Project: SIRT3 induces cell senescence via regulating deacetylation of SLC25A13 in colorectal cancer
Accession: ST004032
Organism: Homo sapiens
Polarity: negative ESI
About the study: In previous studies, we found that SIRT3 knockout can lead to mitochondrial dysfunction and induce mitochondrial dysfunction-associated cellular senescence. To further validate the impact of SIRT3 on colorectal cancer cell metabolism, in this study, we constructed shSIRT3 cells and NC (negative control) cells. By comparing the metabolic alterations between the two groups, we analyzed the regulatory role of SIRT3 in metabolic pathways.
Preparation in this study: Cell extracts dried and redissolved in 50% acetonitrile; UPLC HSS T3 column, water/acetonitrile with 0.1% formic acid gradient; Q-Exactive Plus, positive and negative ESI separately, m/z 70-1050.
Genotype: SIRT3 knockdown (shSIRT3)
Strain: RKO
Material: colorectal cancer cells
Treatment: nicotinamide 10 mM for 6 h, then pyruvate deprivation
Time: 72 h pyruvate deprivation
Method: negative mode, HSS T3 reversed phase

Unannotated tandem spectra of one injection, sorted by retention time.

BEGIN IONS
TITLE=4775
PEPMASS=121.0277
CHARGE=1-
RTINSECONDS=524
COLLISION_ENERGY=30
65.9965 9
66.0330 13
67.0283 14
79.0282 21
82.0153 10
94.0280 165
95.0232 10
108.0195 16
121.0277 999
END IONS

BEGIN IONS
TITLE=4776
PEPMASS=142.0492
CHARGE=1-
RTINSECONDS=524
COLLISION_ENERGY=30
71.0118 37
99.0432 74
114.0537 55
116.0241 35
142.0491 999
END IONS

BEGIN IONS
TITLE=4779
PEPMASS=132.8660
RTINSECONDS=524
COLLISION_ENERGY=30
65.0127 39
91.0283 24
92.0234 62
106.0394 28
107.0237 40
107.0344 241
115.0018 29
115.9185 21
132.8660 999
END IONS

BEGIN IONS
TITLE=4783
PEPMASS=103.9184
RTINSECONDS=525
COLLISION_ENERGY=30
59.0120 24
72.9914 48
74.0229 5
75.0069 53
87.9234 45
103.9184 999
END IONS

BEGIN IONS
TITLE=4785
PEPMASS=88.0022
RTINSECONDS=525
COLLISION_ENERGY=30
59.0120 676
60.9913 718
71.0119 999
88.0021 959
END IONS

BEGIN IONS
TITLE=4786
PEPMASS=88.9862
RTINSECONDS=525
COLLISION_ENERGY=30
59.0121 619
60.9914 276
71.0120 999
87.0069 703
END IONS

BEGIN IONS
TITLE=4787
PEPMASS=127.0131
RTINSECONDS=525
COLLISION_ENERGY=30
57.9738 259
58.0279 64
58.0478 45
58.9942 68
63.9425 58
82.0279 276
82.9360 51
83.0480 60
84.0435 218
85.0388 353
86.0047 75
86.0230 132
101.0047 322
127.0130 999
END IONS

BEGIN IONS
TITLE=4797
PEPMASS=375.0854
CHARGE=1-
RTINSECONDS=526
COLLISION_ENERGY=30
89.0045 44
102.0543 201
114.0542 171
128.0334 732
137.0338 999
146.0440 927
184.0417 44
199.1071 154
225.0862 112
243.0975 546
244.1005 56
267.0612 759
268.0640 69
269.0759 62
331.0948 56
357.0749 120
375.0859 176
END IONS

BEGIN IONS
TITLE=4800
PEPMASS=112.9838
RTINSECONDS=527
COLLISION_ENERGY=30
68.9940 999
69.0327 43
71.0232 58
72.0072 50
85.0275 76
86.0228 48
112.9840 55
END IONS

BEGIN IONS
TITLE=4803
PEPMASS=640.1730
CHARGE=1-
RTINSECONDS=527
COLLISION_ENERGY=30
74.0230 61
128.0334 231
143.0444 395
160.0058 141
177.0323 56
179.0449 106
210.0871 105
254.0772 137
255.1131 72
272.0879 231
288.0651 72
306.0754 999
307.0785 63
END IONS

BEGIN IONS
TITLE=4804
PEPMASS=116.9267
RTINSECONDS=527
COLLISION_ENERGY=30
71.0484 23
72.0075 26
73.0277 581
74.0230 42
74.0310 27
90.0080 32
99.0070 59
99.9240 149
116.9267 999
END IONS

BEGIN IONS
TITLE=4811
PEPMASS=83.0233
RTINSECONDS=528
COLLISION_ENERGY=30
66.9575 11
68.3318 12
83.0233 999
END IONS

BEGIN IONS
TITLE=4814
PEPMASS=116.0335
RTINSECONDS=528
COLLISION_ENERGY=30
59.0122 49
72.0437 53
73.0277 999
74.0229 88
89.0126 55
99.0068 99
99.9239 276
116.0334 123
END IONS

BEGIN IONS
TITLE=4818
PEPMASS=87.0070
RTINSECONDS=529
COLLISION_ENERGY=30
50.9417 19
59.0121 25
72.9911 21
87.0069 999
END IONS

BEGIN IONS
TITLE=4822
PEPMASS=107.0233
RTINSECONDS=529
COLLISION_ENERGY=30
64.0050 148
65.0128 999
65.9968 456
90.0078 59
103.9184 63
107.0234 238
END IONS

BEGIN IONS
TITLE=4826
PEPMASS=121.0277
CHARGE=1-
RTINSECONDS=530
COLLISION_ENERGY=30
66.0331 7
69.8872 9
79.0285 9
93.0328 9
94.0281 141
95.0230 9
121.0277 999
END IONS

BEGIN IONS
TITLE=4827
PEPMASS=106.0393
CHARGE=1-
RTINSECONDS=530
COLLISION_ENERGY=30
64.0049 36
64.0175 107
65.0128 271
65.9968 95
87.9234 53
106.0392 999
END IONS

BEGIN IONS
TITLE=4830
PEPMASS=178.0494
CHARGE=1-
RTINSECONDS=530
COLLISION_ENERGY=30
87.0068 48
90.9227 57
90.9961 57
99.9241 130
103.9183 42
104.9263 191
115.9187 89
116.9264 82
118.8978 211
121.0274 45
134.0593 999
134.8927 52
134.9126 60
134.9862 202
135.0626 50
178.0491 806
END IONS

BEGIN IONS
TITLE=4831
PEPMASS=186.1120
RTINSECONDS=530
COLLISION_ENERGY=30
61.9866 75
97.0640 50
97.9680 72
99.9240 84
122.8924 95
125.0954 999
139.8711 97
142.1222 47
157.8819 75
186.1121 832
END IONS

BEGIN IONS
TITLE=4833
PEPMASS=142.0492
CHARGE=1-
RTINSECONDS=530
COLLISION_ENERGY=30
71.0403 51
85.0279 47
99.0441 53
99.9845 57
114.0542 54
116.0239 58
142.0491 999
END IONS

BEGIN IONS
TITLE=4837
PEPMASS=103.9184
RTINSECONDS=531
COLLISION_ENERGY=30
59.0120 21
72.0072 5
72.9913 72
74.0229 7
75.0071 60
87.9234 36
103.9184 999
END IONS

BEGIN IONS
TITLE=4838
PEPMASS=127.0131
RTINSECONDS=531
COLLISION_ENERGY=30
57.9740 763
58.9942 161
69.8956 57
82.0279 199
83.0484 47
84.0436 204
85.0390 231
86.0049 246
86.0229 54
101.0048 999
127.0131 657
END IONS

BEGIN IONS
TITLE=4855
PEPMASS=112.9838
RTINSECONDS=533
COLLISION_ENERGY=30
68.9940 999
69.0328 75
71.0234 53
72.0073 57
85.0277 66
86.0229 54
96.0071 56
112.9841 55
END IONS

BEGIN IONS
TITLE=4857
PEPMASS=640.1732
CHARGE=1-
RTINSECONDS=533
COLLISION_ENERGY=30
74.0229 55
128.0335 232
143.0444 328
146.0441 40
160.0056 129
177.0324 47
179.0446 93
210.0871 113
254.0770 147
255.1126 44
272.0877 231
288.0649 81
306.0753 999
307.0782 64
END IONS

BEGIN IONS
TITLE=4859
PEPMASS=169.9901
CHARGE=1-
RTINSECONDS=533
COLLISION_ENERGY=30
56.9788 108
57.9740 132
78.9572 72
98.0229 97
118.8978 49
120.8951 52
124.8895 139
126.0001 999
126.8792 427
127.0033 47
127.0746 162
128.0336 80
END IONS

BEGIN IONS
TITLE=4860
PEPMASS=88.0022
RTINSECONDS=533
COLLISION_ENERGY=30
50.0109 77
59.0120 390
71.0121 999
88.0021 187
END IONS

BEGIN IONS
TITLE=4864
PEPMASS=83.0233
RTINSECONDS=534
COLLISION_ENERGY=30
55.9999 6
66.9574 12
67.9997 9
83.0233 999
END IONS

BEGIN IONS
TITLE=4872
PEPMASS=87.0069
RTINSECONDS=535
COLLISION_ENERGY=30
52.3106 17
59.0120 29
61.3965 19
62.0990 22
69.3013 96
71.8966 20
75.3266 18
76.2799 21
87.0069 999
END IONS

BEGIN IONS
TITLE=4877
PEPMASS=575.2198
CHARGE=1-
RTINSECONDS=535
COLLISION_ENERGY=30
61.9866 999
END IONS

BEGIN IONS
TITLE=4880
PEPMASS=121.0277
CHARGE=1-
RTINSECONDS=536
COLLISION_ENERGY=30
65.9967 8
67.0282 14
79.0283 21
82.0152 7
93.0328 7
94.0280 157
95.0233 11
108.0197 8
121.0277 999
END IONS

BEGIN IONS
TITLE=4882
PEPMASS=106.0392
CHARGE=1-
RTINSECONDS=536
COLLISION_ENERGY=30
64.0050 35
64.0175 105
65.0127 243
65.9967 89
87.9235 66
103.9182 17
106.0392 999
END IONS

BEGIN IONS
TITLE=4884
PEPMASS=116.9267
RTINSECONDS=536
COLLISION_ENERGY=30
59.0121 31
73.0277 660
74.0230 40
90.0079 27
99.0069 62
99.9239 150
116.9267 999
END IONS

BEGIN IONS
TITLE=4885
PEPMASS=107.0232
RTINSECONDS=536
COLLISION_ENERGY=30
64.0049 115
65.0128 999
65.9968 420
90.0077 42
103.9183 87
107.0235 234
END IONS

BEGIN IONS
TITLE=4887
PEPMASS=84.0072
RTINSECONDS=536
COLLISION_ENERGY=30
57.9917 999
68.9546 727
END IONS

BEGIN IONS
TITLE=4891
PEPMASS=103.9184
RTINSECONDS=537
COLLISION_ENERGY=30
59.0120 24
64.0174 6
72.9913 71
74.0229 8
75.0069 73
87.9235 33
103.9184 999
END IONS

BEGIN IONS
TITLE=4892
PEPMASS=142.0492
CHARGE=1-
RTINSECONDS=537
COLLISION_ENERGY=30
56.8950 40
99.0434 71
114.0540 64
115.0283 52
142.0492 999
END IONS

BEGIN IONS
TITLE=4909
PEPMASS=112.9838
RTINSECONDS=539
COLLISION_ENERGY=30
68.9940 999
69.0329 63
71.0232 61
72.0074 57
85.0276 87
86.0229 49
96.0074 55
112.9837 51
END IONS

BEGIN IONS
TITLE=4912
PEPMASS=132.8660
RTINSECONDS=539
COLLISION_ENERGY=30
65.0127 20
91.0283 18
92.0237 43
107.0236 36
107.0344 201
115.0015 24
115.9188 17
132.8660 999
END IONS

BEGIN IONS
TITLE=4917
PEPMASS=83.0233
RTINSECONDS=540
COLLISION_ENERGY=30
66.9573 11
83.0232 999
END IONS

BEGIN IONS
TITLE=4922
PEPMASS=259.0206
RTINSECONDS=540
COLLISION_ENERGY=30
96.9677 51
102.9469 91
112.0208 146
117.9772 46
123.0546 137
146.9368 195
153.0476 67
169.0424 223
181.0425 999
182.0463 71
190.9269 47
213.0327 63
259.0208 310
END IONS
